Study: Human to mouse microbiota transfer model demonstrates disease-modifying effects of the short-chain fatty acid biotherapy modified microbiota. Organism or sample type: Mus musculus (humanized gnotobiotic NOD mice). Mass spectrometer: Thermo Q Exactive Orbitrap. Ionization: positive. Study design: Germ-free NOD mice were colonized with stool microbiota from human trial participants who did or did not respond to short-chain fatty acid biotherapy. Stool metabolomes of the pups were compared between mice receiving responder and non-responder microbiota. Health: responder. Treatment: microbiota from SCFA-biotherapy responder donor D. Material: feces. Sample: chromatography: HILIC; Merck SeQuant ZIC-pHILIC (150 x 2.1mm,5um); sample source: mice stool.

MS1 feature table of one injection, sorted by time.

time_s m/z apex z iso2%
981 271.1408 4.4e6 - -
982 285.1565 2.9e6 1 -
982 264.0721 1.6e6 - -
984 262.1516 4.2e6 - -
984 304.1625 2.4e6 1 -
984 267.1344 2.0e6 - -
984 325.1608 1.7e6 - -
984 421.2449 1.0e6 - -
985 239.1508 1.1e6 - -
985 221.9896 1.0e6 - -
986 234.1454 2.4e6 - -
986 278.0875 1.0e6 - -
987 168.0297 3.1e6 - -
987 246.1278 1.8e6 - -
987 262.1397 1.8e6 - -
987 223.0928 1.1e6 - -
987 347.1683 1.0e6 - -
988 303.1785 4.9e6 - -
988 404.2146 2.8e6 1 -
989 180.0872 3.8e6 - -
989 258.1453 2.5e6 - -
990 261.0489 4.7e6 1 8
990 275.1721 2.8e6 - -
991 329.0983 1.6e6 1 -
991 717.4682 1.4e6 - -
991 234.1090 1.3e6 - -
992 301.1168 1.6e6 - -
993 253.1189 1.2e6 - -
994 204.1349 3.3e6 1 -
994 230.6119 1.3e6 2 -
995 312.1785 1.2e6 - -
995 377.1550 1.1e6 - -
996 276.1555 4.0e6 1 -
996 466.2152 3.4e6 - -
997 543.1336 2.1e6 - -
997 205.1133 1.2e6 - -
1001 393.2141 2.9e6 1 -
1001 376.1834 1.4e6 - -
1002 178.8740 2.4e6 - -
1002 491.3005 2.2e6 - -
